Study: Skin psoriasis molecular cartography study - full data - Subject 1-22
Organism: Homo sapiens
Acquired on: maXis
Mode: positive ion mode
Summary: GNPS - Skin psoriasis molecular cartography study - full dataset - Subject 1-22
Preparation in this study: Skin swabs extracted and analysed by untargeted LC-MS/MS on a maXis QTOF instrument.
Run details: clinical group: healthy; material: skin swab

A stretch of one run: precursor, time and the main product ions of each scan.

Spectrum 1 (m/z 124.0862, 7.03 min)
Product m/z & rel_int \\
124.037 & 298 \\
124.087 & 999 \\
124.333 & 14 \\
124.534 & 15 \\

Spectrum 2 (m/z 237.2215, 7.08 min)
Product m/z & rel_int \\
152.148 & 205 \\
163.149 & 105 \\
191.126 & 121 \\
219.209 & 416 \\
220.221 & 316 \\
237.218 & 999 \\

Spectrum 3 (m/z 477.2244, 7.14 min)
Product m/z & rel_int \\
107.088 & 89 \\
146.052 & 61 \\
153.999 & 72 \\
192.098 & 18 \\
251.042 & 37 \\
279.065 & 227 \\
280.066 & 144 \\
283.171 & 85 \\
307.098 & 14 \\
307.126 & 56 \\
308.109 & 109 \\
319.261 & 45 \\
327.158 & 53 \\
363.171 & 202 \\
364.170 & 108 \\
371.109 & 36 \\
383.303 & 100 \\
389.166 & 54 \\
390.173 & 38 \\
405.161 & 58 \\
417.293 & 35 \\
417.330 & 44 \\
419.232 & 167 \\
420.251 & 66 \\
424.152 & 36 \\
439.355 & 41 \\
460.309 & 24 \\
462.357 & 45 \\
463.278 & 40 \\
463.431 & 12 \\
471.123 & 38 \\
475.298 & 30 \\
477.224 & 999 \\

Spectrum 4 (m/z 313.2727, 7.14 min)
Product m/z & rel_int \\
128.998 & 213 \\
135.119 & 592 \\
193.123 & 324 \\
221.151 & 203 \\
259.162 & 314 \\
281.028 & 305 \\
299.062 & 999 \\
300.053 & 425 \\
301.059 & 500 \\
311.190 & 435 \\
311.251 & 157 \\

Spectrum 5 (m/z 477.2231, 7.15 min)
Product m/z & rel_int \\
83.085 & 25 \\
89.057 & 35 \\
107.083 & 35 \\
133.083 & 45 \\
146.055 & 61 \\
177.112 & 22 \\
187.003 & 45 \\
199.131 & 42 \\
199.171 & 37 \\
251.045 & 146 \\
252.047 & 25 \\
271.124 & 26 \\
279.063 & 111 \\
280.069 & 25 \\
283.173 & 279 \\
329.323 & 15 \\
331.289 & 22 \\
353.253 & 27 \\
362.358 & 29 \\
363.176 & 89 \\
364.169 & 24 \\
383.311 & 25 \\
389.182 & 16 \\
390.178 & 53 \\
391.314 & 36 \\
399.294 & 24 \\
417.858 & 33 \\
419.237 & 139 \\
419.299 & 7 \\
419.716 & 31 \\
420.231 & 95 \\
475.289 & 76 \\
475.385 & 45 \\
477.223 & 999 \\

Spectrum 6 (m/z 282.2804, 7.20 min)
Product m/z & rel_int \\
99.045 & 858 \\
111.121 & 587 \\
115.114 & 564 \\
123.116 & 811 \\
133.106 & 564 \\
153.161 & 811 \\
180.072 & 493 \\
183.175 & 600 \\
193.206 & 741 \\
205.191 & 458 \\
252.070 & 435 \\
261.249 & 564 \\
263.269 & 634 \\
265.249 & 999 \\

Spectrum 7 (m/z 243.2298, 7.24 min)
Product m/z & rel_int \\
95.085 & 123 \\
101.058 & 143 \\
103.074 & 390 \\
117.088 & 353 \\
125.094 & 270 \\
243.227 & 999 \\

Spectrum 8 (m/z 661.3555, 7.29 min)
Product m/z & rel_int \\
113.057 & 12 \\
155.105 & 7 \\
177.108 & 9 \\
190.044 & 11 \\
193.043 & 9 \\
205.119 & 13 \\
219.115 & 6 \\
221.141 & 9 \\
229.143 & 6 \\
239.082 & 9 \\
255.233 & 7 \\
257.072 & 10 \\
265.099 & 15 \\
266.105 & 7 \\
279.204 & 9 \\
284.194 & 8 \\
305.132 & 7 \\
305.187 & 12 \\
305.245 & 6 \\
393.214 & 8 \\
398.268 & 7 \\
454.344 & 7 \\
514.292 & 8 \\
521.202 & 6 \\
529.277 & 6 \\
541.406 & 108 \\
542.409 & 29 \\
543.403 & 6 \\
558.399 & 7 \\
581.384 & 19 \\
581.462 & 26 \\
582.449 & 6 \\
625.407 & 7 \\
639.340 & 15 \\
647.995 & 6 \\
661.355 & 999 \\

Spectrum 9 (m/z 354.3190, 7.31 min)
Product m/z & rel_int \\
99.064 & 218 \\
118.084 & 168 \\
132.090 & 89 \\
135.086 & 187 \\
181.170 & 34 \\
199.169 & 106 \\
218.812 & 62 \\
221.220 & 45 \\
243.190 & 91 \\
244.068 & 60 \\
272.243 & 55 \\
295.272 & 70 \\
306.284 & 103 \\
309.252 & 26 \\
313.296 & 197 \\
314.291 & 62 \\
315.287 & 72 \\
321.270 & 62 \\
329.836 & 29 \\
331.304 & 999 \\
332.316 & 93 \\
332.946 & 74 \\
333.304 & 132 \\
349.313 & 290 \\
350.309 & 67 \\
352.288 & 55 \\
354.319 & 975 \\

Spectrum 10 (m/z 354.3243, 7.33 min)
Product m/z & rel_int \\
77.003 & 97 \\
97.042 & 57 \\
118.086 & 63 \\
143.089 & 69 \\
146.111 & 57 \\
149.079 & 42 \\
150.102 & 95 \\
164.116 & 33 \\
183.156 & 81 \\
227.189 & 56 \\
247.237 & 26 \\
252.224 & 74 \\
261.224 & 55 \\
276.289 & 70 \\
312.179 & 41 \\
313.297 & 171 \\
319.320 & 50 \\
329.287 & 51 \\
331.302 & 999 \\
332.307 & 165 \\
333.296 & 24 \\
349.304 & 80 \\
354.322 & 844 \\

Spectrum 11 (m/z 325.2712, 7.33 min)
Product m/z & rel_int \\
97.101 & 105 \\
117.094 & 56 \\
127.147 & 107 \\
297.139 & 109 \\
303.266 & 81 \\
307.151 & 60 \\
323.146 & 103 \\
325.274 & 999 \\

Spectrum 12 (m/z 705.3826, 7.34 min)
Product m/z & rel_int \\
130.083 & 13 \\
133.089 & 12 \\
177.106 & 11 \\
189.038 & 14 \\
189.115 & 12 \\
207.065 & 10 \\
218.084 & 13 \\
221.069 & 16 \\
221.135 & 11 \\
225.189 & 12 \\
255.076 & 16 \\
259.012 & 9 \\
265.162 & 11 \\
299.286 & 8 \\
301.293 & 10 \\
309.138 & 10 \\
310.281 & 9 \\
311.286 & 10 \\
391.308 & 9 \\
405.295 & 15 \\
405.347 & 13 \\
415.242 & 10 \\
554.338 & 14 \\
585.436 & 143 \\
585.531 & 10 \\
586.438 & 33 \\
587.453 & 14 \\
601.413 & 16 \\
603.439 & 20 \\
604.453 & 18 \\
605.451 & 9 \\
613.394 & 13 \\
625.443 & 15 \\
625.494 & 59 \\
703.452 & 12 \\
705.384 & 999 \\

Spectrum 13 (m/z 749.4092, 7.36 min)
Product m/z & rel_int \\
83.083 & 16 \\
105.068 & 15 \\
169.012 & 12 \\
264.091 & 13 \\
265.100 & 9 \\
299.284 & 20 \\
367.214 & 10 \\
403.205 & 12 \\
405.240 & 11 \\
419.232 & 12 \\
437.216 & 14 \\
442.194 & 11 \\
448.327 & 11 \\
449.319 & 12 \\
451.201 & 12 \\
459.288 & 9 \\
469.350 & 11 \\
498.838 & 10 \\
529.303 & 10 \\
541.397 & 11 \\
585.441 & 11 \\
601.502 & 11 \\
629.454 & 138 \\
630.453 & 31 \\
634.409 & 10 \\
647.470 & 10 \\
648.473 & 44 \\
649.480 & 15 \\
650.473 & 10 \\
651.410 & 10 \\
659.514 & 11 \\
669.508 & 52 \\
670.532 & 20 \\
735.472 & 12 \\
743.853 & 10 \\
749.408 & 999 \\

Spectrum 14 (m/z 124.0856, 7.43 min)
Product m/z & rel_int \\
123.091 & 181 \\
124.036 & 193 \\
124.086 & 999 \\

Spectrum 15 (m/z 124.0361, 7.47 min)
Product m/z & rel_int \\
124.033 & 157 \\
124.085 & 999 \\
124.463 & 19 \\

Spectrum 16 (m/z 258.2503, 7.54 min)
Product m/z & rel_int \\
89.062 & 368 \\
95.084 & 230 \\
97.101 & 87 \\
103.075 & 173 \\
107.090 & 83 \\
111.103 & 70 \\
117.091 & 190 \\
125.098 & 115 \\
133.110 & 75 \\
135.123 & 70 \\
163.152 & 68 \\
173.153 & 67 \\
191.176 & 62 \\
192.184 & 103 \\
201.186 & 55 \\
219.204 & 107 \\
237.210 & 100 \\
239.226 & 93 \\
258.250 & 999 \\

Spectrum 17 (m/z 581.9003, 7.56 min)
Product m/z & rel_int \\
89.060 & 559 \\
107.081 & 155 \\
111.112 & 121 \\
125.135 & 123 \\
133.085 & 999 \\
134.095 & 237 \\
177.113 & 970 \\
178.112 & 136 \\
199.094 & 136 \\
221.139 & 587 \\
225.253 & 161 \\
254.142 & 161 \\
263.153 & 157 \\
265.163 & 182 \\
265.186 & 125 \\
269.276 & 168 \\
289.170 & 184 \\
310.306 & 150 \\
311.295 & 758 \\
313.307 & 193 \\
322.243 & 120 \\
333.186 & 327 \\
342.769 & 152 \\
344.238 & 118 \\
375.355 & 128 \\
388.276 & 146 \\
441.325 & 205 \\
457.304 & 187 \\
529.276 & 116 \\
569.300 & 137 \\
573.378 & 216 \\
579.415 & 298 \\
581.903 & 616 \\

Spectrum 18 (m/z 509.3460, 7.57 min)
Product m/z & rel_int \\
85.103 & 132 \\
97.100 & 137 \\
111.113 & 84 \\
123.088 & 90 \\
133.086 & 118 \\
177.113 & 107 \\
183.098 & 125 \\
235.765 & 33 \\
249.144 & 88 \\
255.206 & 68 \\
277.137 & 105 \\
281.869 & 60 \\
283.177 & 258 \\
284.188 & 70 \\
347.126 & 37 \\
413.202 & 119 \\
427.272 & 33 \\
449.372 & 72 \\
461.325 & 46 \\
471.348 & 65 \\
491.368 & 68 \\
493.406 & 369 \\
494.407 & 155 \\
506.358 & 162 \\
507.319 & 142 \\
507.397 & 86 \\
509.342 & 999 \\

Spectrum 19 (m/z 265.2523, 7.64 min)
Product m/z & rel_int \\
97.101 & 35 \\
135.126 & 235 \\
155.139 & 124 \\
163.110 & 172 \\
163.144 & 347 \\
177.160 & 108 \\
181.149 & 95 \\
225.122 & 115 \\
247.240 & 506 \\
247.875 & 64 \\
247.926 & 64 \\
265.248 & 999 \\

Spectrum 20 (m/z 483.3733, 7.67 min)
Product m/z & rel_int \\
85.036 & 68 \\
94.060 & 52 \\
125.093 & 66 \\
137.130 & 49 \\
143.120 & 19 \\
169.029 & 58 \\
171.101 & 64 \\
211.151 & 47 \\
213.136 & 68 \\
227.127 & 151 \\
266.998 & 29 \\
269.284 & 65 \\
272.214 & 48 \\
381.201 & 70 \\
386.180 & 51 \\
449.321 & 60 \\
467.338 & 71 \\
468.336 & 48 \\
480.223 & 45 \\
480.426 & 57 \\
481.163 & 81 \\
481.296 & 34 \\
481.366 & 558 \\
483.372 & 999 \\

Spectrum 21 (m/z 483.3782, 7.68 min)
Product m/z & rel_int \\
95.083 & 86 \\
97.104 & 64 \\
125.100 & 73 \\
163.104 & 49 \\
166.099 & 71 \\
167.179 & 56 \\
171.102 & 56 \\
183.064 & 47 \\
187.153 & 65 \\
189.112 & 125 \\
227.136 & 84 \\
281.252 & 50 \\
319.224 & 50 \\
337.242 & 50 \\
339.278 & 63 \\
352.158 & 41 \\
372.286 & 42 \\
421.360 & 41 \\
441.319 & 47 \\
442.210 & 28 \\
467.237 & 40 \\
480.420 & 31 \\
481.359 & 327 \\
483.376 & 999 \\

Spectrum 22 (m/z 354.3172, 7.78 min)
Product m/z & rel_int \\
89.037 & 38 \\
95.009 & 43 \\
95.089 & 60 \\
96.010 & 31 \\
107.046 & 34 \\
107.089 & 36 \\
113.077 & 38 \\
115.055 & 34 \\
117.075 & 126 \\
137.061 & 41 \\
147.084 & 47 \\
164.149 & 77 \\
168.118 & 27 \\
175.159 & 48 \\
205.154 & 52 \\
222.056 & 42 \\
223.160 & 27 \\
251.271 & 43 \\
253.292 & 28 \\
265.215 & 35 \\
271.240 & 31 \\
272.233 & 29 \\
273.235 & 39 \\
284.263 & 29 \\
290.260 & 57 \\
297.123 & 26 \\
313.290 & 301 \\
314.289 & 23 \\
315.285 & 40 \\
331.303 & 999 \\
332.302 & 256 \\
333.297 & 36 \\
349.314 & 117 \\
350.318 & 46 \\
352.320 & 34 \\
354.322 & 955 \\

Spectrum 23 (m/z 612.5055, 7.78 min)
Product m/z & rel_int \\
89.055 & 83 \\
99.116 & 88 \\
100.116 & 120 \\
125.088 & 68 \\
133.085 & 166 \\
177.111 & 342 \\
196.138 & 62 \\
221.142 & 69 \\
233.170 & 103 \\
246.066 & 72 \\
259.234 & 95 \\
269.284 & 63 \\
283.179 & 79 \\
301.273 & 112 \\
321.249 & 58 \\
344.973 & 66 \\
349.113 & 48 \\
358.345 & 65 \\
392.973 & 51 \\
401.359 & 69 \\
421.349 & 58 \\
425.336 & 50 \\
427.341 & 97 \\
427.373 & 68 \\
428.371 & 68 \\
477.407 & 77 \\
499.355 & 51 \\
552.432 & 54 \\
553.395 & 75 \\
555.354 & 75 \\
568.036 & 46 \\
575.417 & 48 \\
595.475 & 275 \\
596.459 & 127 \\
597.425 & 88 \\
612.511 & 999 \\

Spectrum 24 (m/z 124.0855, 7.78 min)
Product m/z & rel_int \\
123.088 & 55 \\
124.036 & 234 \\
124.086 & 999 \\

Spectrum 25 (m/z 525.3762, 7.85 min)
Product m/z & rel_int \\
89.059 & 89 \\
109.100 & 57 \\
117.087 & 51 \\
151.010 & 70 \\
168.036 & 19 \\
169.027 & 39 \\
175.151 & 45 \\
176.156 & 30 \\
192.184 & 27 \\
199.151 & 41 \\
207.060 & 33 \\
259.158 & 41 \\
269.229 & 45 \\
278.023 & 31 \\
283.180 & 82 \\
309.280 & 43 \\
310.281 & 30 \\
311.281 & 31 \\
313.264 & 41 \\
313.291 & 24 \\
313.314 & 24 \\
314.268 & 30 \\
331.298 & 55 \\
337.190 & 35 \\
357.347 & 34 \\
419.364 & 21 \\
493.379 & 27 \\
506.400 & 38 \\
507.422 & 390 \\
507.874 & 24 \\
508.434 & 90 \\
522.309 & 25 \\
522.434 & 44 \\
522.594 & 36 \\
523.350 & 52 \\
525.374 & 999 \\

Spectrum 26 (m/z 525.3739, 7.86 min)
Product m/z & rel_int \\
89.058 & 60 \\
99.115 & 52 \\
110.105 & 47 \\
113.057 & 61 \\
149.103 & 87 \\
153.054 & 43 \\
158.973 & 60 \\
169.119 & 46 \\
170.153 & 35 \\
203.177 & 46 \\
206.160 & 42 \\
213.108 & 49 \\
214.113 & 50 \\
229.142 & 28 \\
269.141 & 17 \\
283.174 & 102 \\
295.187 & 31 \\
327.125 & 63 \\
335.257 & 41 \\
397.260 & 21 \\
505.403 & 34 \\
507.431 & 180 \\
508.434 & 60 \\
509.216 & 37 \\
522.601 & 44 \\
523.364 & 49 \\
523.432 & 36 \\
523.601 & 39 \\
525.378 & 999 \\

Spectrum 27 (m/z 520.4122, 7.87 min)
Product m/z & rel_int \\
102.049 & 153 \\
159.127 & 91 \\
177.102 & 128 \\
239.154 & 102 \\
299.058 & 97 \\
309.279 & 999 \\
310.285 & 404 \\
311.284 & 135 \\
329.300 & 66 \\
374.323 & 128 \\
405.793 & 82 \\
475.237 & 110 \\
479.262 & 225 \\
485.256 & 86 \\
503.389 & 172 \\
504.380 & 71 \\
507.808 & 44 \\
518.427 & 62 \\
520.407 & 424 \\

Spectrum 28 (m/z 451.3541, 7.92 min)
Product m/z & rel_int \\
87.981 & 113 \\
109.103 & 218 \\
121.100 & 126 \\
151.153 & 115 \\
159.112 & 91 \\
161.136 & 111 \\
175.072 & 87 \\
175.146 & 98 \\
176.148 & 124 \\
177.172 & 116 \\
179.102 & 98 \\
179.182 & 104 \\
187.142 & 227 \\
192.183 & 120 \\
195.006 & 115 \\
201.164 & 342 \\
203.174 & 100 \\
209.016 & 104 \\
215.131 & 104 \\
215.182 & 138 \\
239.176 & 98 \\
241.195 & 144 \\
247.166 & 113 \\
248.166 & 89 \\
253.191 & 153 \\
255.206 & 129 \\
255.222 & 149 \\
262.192 & 107 \\
301.214 & 197 \\
391.334 & 237 \\
401.803 & 89 \\
413.341 & 131 \\
419.342 & 149 \\
449.321 & 209 \\
449.369 & 104 \\
451.352 & 999 \\

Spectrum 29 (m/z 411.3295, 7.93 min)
Product m/z & rel_int \\
95.047 & 45 \\
95.083 & 30 \\
111.077 & 93 \\
112.078 & 53 \\
126.097 & 32 \\
127.072 & 29 \\
161.135 & 52 \\
176.150 & 30 \\
189.124 & 29 \\
193.157 & 999 \\
193.238 & 12 \\
194.163 & 129 \\
236.214 & 39 \\
255.213 & 24 \\
305.174 & 24 \\
352.331 & 39 \\
369.340 & 13 \\
373.311 & 21 \\
381.366 & 27 \\
393.347 & 22 \\
395.193 & 29 \\
395.343 & 25 \\
409.176 & 30 \\
411.324 & 235 \\

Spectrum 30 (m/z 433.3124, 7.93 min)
Product m/z & rel_int \\
151.080 & 33 \\
154.982 & 79 \\
212.032 & 46 \\
215.139 & 541 \\
217.131 & 92 \\
217.847 & 44 \\
218.207 & 22 \\
289.172 & 68 \\
297.092 & 68 \\
304.175 & 68 \\
310.301 & 61 \\
316.185 & 24 \\
322.907 & 55 \\
330.249 & 92 \\
415.417 & 61 \\
431.263 & 115 \\
433.312 & 999 \\

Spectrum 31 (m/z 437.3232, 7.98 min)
Product m/z & rel_int \\
80.953 & 69 \\
125.133 & 87 \\
183.115 & 49 \\
189.166 & 48 \\
196.986 & 78 \\
203.180 & 63 \\
275.130 & 51 \\
343.262 & 49 \\
348.273 & 31 \\
354.974 & 45 \\
377.306 & 30 \\
419.362 & 63 \\
421.291 & 31 \\
435.207 & 26 \\
435.304 & 95 \\
437.319 & 999 \\

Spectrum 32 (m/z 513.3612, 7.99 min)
Product m/z & rel_int \\
101.095 & 323 \\
115.074 & 245 \\
115.111 & 637 \\
116.110 & 367 \\
117.090 & 787 \\
118.093 & 141 \\
123.043 & 197 \\
147.014 & 117 \\
153.054 & 165 \\
173.158 & 471 \\
174.158 & 112 \\
175.130 & 185 \\
177.161 & 129 \\
211.096 & 190 \\
217.123 & 114 \\
231.198 & 715 \\
233.171 & 280 \\
233.989 & 112 \\
250.144 & 175 \\
287.071 & 136 \\
289.240 & 153 \\
290.246 & 139 \\
297.221 & 476 \\
298.227 & 177 \\
329.184 & 153 \\
342.309 & 124 \\
347.286 & 156 \\
355.260 & 175 \\
371.240 & 117 \\
407.299 & 131 \\
411.229 & 124 \\
423.312 & 119 \\
429.280 & 450 \\
433.245 & 122 \\
510.475 & 117 \\
513.358 & 999 \\

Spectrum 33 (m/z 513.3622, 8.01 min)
Product m/z & rel_int \\
81.029 & 365 \\
115.110 & 319 \\
116.112 & 133 \\
123.041 & 363 \\
149.053 & 138 \\
173.154 & 999 \\
174.158 & 299 \\
175.127 & 204 \\
176.134 & 138 \\
181.087 & 101 \\
185.132 & 188 \\
188.154 & 113 \\
193.138 & 117 \\
213.108 & 106 \\
225.101 & 96 \\
231.191 & 154 \\
233.172 & 200 \\
237.100 & 108 \\
243.186 & 186 \\
249.104 & 110 \\
249.209 & 106 \\
273.165 & 154 \\
289.237 & 122 \\
297.219 & 668 \\
298.217 & 103 \\
301.713 & 135 \\
309.170 & 117 \\
313.205 & 101 \\
339.234 & 158 \\
355.170 & 129 \\
397.268 & 103 \\
427.299 & 152 \\
445.310 & 115 \\
451.318 & 158 \\
453.339 & 108 \\
479.378 & 165 \\

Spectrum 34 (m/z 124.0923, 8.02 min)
Product m/z & rel_int \\
83.059 & 999 \\
116.841 & 356 \\

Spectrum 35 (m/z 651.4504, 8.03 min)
Product m/z & rel_int \\
89.057 & 61 \\
109.097 & 44 \\
133.082 & 51 \\
135.103 & 37 \\
151.078 & 59 \\
175.134 & 42 \\
177.109 & 61 \\
195.060 & 37 \\
197.112 & 32 \\
199.092 & 26 \\
221.133 & 61 \\
237.100 & 31 \\
237.206 & 43 \\
253.294 & 36 \\
257.203 & 30 \\
267.172 & 30 \\
281.042 & 36 \\
311.291 & 28 \\
315.279 & 39 \\
327.286 & 29 \\
341.329 & 51 \\
379.211 & 30 \\
395.190 & 62 \\
397.219 & 42 \\
442.360 & 28 \\
463.334 & 37 \\
479.378 & 31 \\
486.369 & 36 \\
515.340 & 32 \\
551.274 & 38 \\
597.423 & 32 \\
605.503 & 28 \\
628.471 & 27 \\
648.488 & 38 \\
649.423 & 90 \\
651.441 & 999 \\

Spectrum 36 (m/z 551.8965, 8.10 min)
Product m/z & rel_int \\
89.057 & 356 \\
97.103 & 146 \\
127.113 & 222 \\
133.085 & 824 \\
141.164 & 193 \\
155.182 & 214 \\
173.149 & 313 \\
177.112 & 999 \\
210.120 & 173 \\
211.137 & 177 \\
221.136 & 143 \\
232.137 & 295 \\
240.168 & 165 \\
276.157 & 248 \\
283.180 & 307 \\
297.316 & 210 \\
298.164 & 226 \\
331.193 & 138 \\
333.190 & 146 \\
341.342 & 155 \\
377.225 & 226 \\
383.742 & 140 \\
385.367 & 193 \\
421.244 & 271 \\
435.229 & 157 \\
459.289 & 193 \\
525.287 & 370 \\
541.400 & 171 \\
543.383 & 378 \\
543.882 & 183 \\

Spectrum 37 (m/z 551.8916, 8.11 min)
Product m/z & rel_int \\
89.059 & 440 \\
115.109 & 225 \\
117.090 & 315 \\
133.084 & 567 \\
134.090 & 158 \\
173.149 & 319 \\
176.136 & 178 \\
177.110 & 999 \\
210.114 & 176 \\
214.155 & 154 \\
221.134 & 178 \\
253.288 & 154 \\
261.132 & 211 \\
276.154 & 149 \\
283.171 & 334 \\
324.319 & 147 \\
333.178 & 303 \\
341.347 & 297 \\
359.286 & 149 \\
385.365 & 369 \\
469.382 & 158 \\
485.337 & 233 \\
503.312 & 211 \\
540.901 & 219 \\
543.381 & 446 \\
549.382 & 747 \\
550.373 & 162 \\
551.899 & 587 \\

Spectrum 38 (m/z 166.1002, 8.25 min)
Product m/z & rel_int \\
124.085 & 999 \\
142.968 & 150 \\
143.981 & 159 \\

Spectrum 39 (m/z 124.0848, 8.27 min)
Product m/z & rel_int \\
123.093 & 62 \\
123.958 & 7 \\
124.037 & 101 \\
124.086 & 999 \\

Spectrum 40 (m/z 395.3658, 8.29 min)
Product m/z & rel_int \\
80.944 & 85 \\
139.145 & 108 \\
143.952 & 55 \\
147.121 & 71 \\
184.130 & 118 \\
213.158 & 108 \\
217.201 & 57 \\
219.207 & 98 \\
228.148 & 87 \\
242.197 & 63 \\
245.219 & 114 \\
255.208 & 69 \\
255.253 & 28 \\
283.240 & 45 \\
289.286 & 102 \\
297.262 & 161 \\
311.278 & 94 \\
325.139 & 77 \\
338.345 & 75 \\
352.331 & 132 \\
377.198 & 55 \\
395.363 & 999 \\
